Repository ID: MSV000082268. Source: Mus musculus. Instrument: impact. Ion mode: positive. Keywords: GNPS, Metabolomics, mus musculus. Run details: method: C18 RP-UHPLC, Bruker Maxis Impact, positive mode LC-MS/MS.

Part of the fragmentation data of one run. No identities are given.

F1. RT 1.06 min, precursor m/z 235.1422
72.079(61) 86.098(56) 93.046(91) 95.061(97) 110.072(1000) 120.081(136) 132.082(159) 147.096(53) 164.116(86) 166.062(118) 178.135(136) 220.107(53) 223.159(82)

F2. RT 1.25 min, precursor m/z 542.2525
110.075(48) 129.065(44) 136.076(293) 147.110(47) 173.052(46) 178.085(51) 201.085(45) 217.084(43) 223.107(1000) 224.110(140) 234.144(48) 244.132(52) 245.073(42) 251.102(182) 272.125(102) 301.155(64) 302.097(84) 311.121(59) 362.204(63) 373.140(48) 373.178(49) 433.242(83)

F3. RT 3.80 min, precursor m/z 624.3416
393.970(21) 455.988(22) 475.994(23) 477.989(40) 540.006(100) 558.016(36) 622.029(1000)

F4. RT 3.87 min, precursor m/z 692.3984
86.097(198) 120.082(104) 129.104(93) 147.115(65) 155.082(445) 199.180(394) 200.184(70) 211.145(67) 226.155(157) 227.173(112) 229.154(84) 244.165(726) 245.166(100) 254.149(469) 353.218(133) 354.220(66) 468.242(95) 579.313(1000) 579.816(630) 580.317(267) 654.309(86) 690.385(104)

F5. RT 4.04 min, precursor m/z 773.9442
126.021(314) 147.116(21) 159.117(29) 161.133(30) 175.149(21) 208.064(33) 314.142(22) 319.243(63) 337.253(222) 338.256(61) 355.263(141) 356.268(44) 450.270(39) 462.266(488) 463.270(174) 464.270(59) 480.278(1000) 481.282(324) 482.278(80) 498.288(112) 499.291(52)

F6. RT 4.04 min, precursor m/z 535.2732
126.022(208) 147.116(41) 148.004(1000) 149.008(30) 159.092(32) 208.064(39) 319.242(59) 337.252(96) 355.263(102) 395.258(120) 413.268(91) 462.267(137) 463.272(46) 480.276(115) 484.248(151) 500.220(30) 502.258(222) 503.263(69) 518.224(132) 519.218(39) 520.270(192) 521.273(44)

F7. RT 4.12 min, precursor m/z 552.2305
70.067(37) 86.097(55) 120.081(84) 129.098(37) 136.072(44) 156.078(35) 159.091(52) 185.160(63) 197.126(50) 201.122(61) 229.157(70) 245.191(37) 481.197(36) 518.224(47) 534.221(85) 536.232(91) 552.230(1000)

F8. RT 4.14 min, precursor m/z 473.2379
86.098(580) 87.101(59) 120.081(81) 132.105(57) 159.076(74) 159.090(81) 199.180(1000) 200.188(83) 227.176(626) 228.177(69) 245.187(350) 246.192(46) 302.097(110) 319.125(59)

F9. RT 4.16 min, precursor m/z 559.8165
86.097(259) 120.082(165) 125.072(121) 130.051(363) 130.064(485) 136.075(184) 147.077(500) 159.091(338) 199.181(607) 213.090(188) 213.161(120) 227.176(1000) 228.176(125) 248.123(365) 256.143(368) 257.149(116) 263.137(139) 284.138(430) 326.243(370) 385.188(149) 531.255(172) 558.249(163)

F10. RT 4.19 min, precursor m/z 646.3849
86.097(107) 141.102(48) 155.082(94) 169.098(48) 199.179(204) 215.138(1000) 216.141(88) 227.175(291) 230.077(52) 240.170(42) 268.167(89) 286.175(95) 301.113(72) 382.208(123) 400.185(43) 451.234(43) 479.223(42) 480.214(41) 497.234(142) 498.238(61) 540.281(55) 568.274(99)

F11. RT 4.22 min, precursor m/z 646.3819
130.062(39) 159.091(1000) 160.095(85) 187.105(100) 199.184(39) 201.122(64) 211.150(42) 215.103(86) 215.139(321) 227.175(60) 245.187(52) 272.176(185) 300.172(83) 382.214(43) 400.185(49) 401.181(206) 402.181(55) 414.235(41) 514.261(43) 554.246(218) 555.252(64) 572.254(64)

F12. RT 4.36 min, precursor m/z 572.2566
146.117(16) 213.156(17) 337.255(46) 352.157(15) 462.271(64) 480.280(18) 516.185(23) 518.212(17) 534.196(97) 535.202(33) 536.238(28) 537.225(18) 552.209(34) 554.246(109) 555.246(46) 556.252(34) 570.222(20) 572.256(1000)
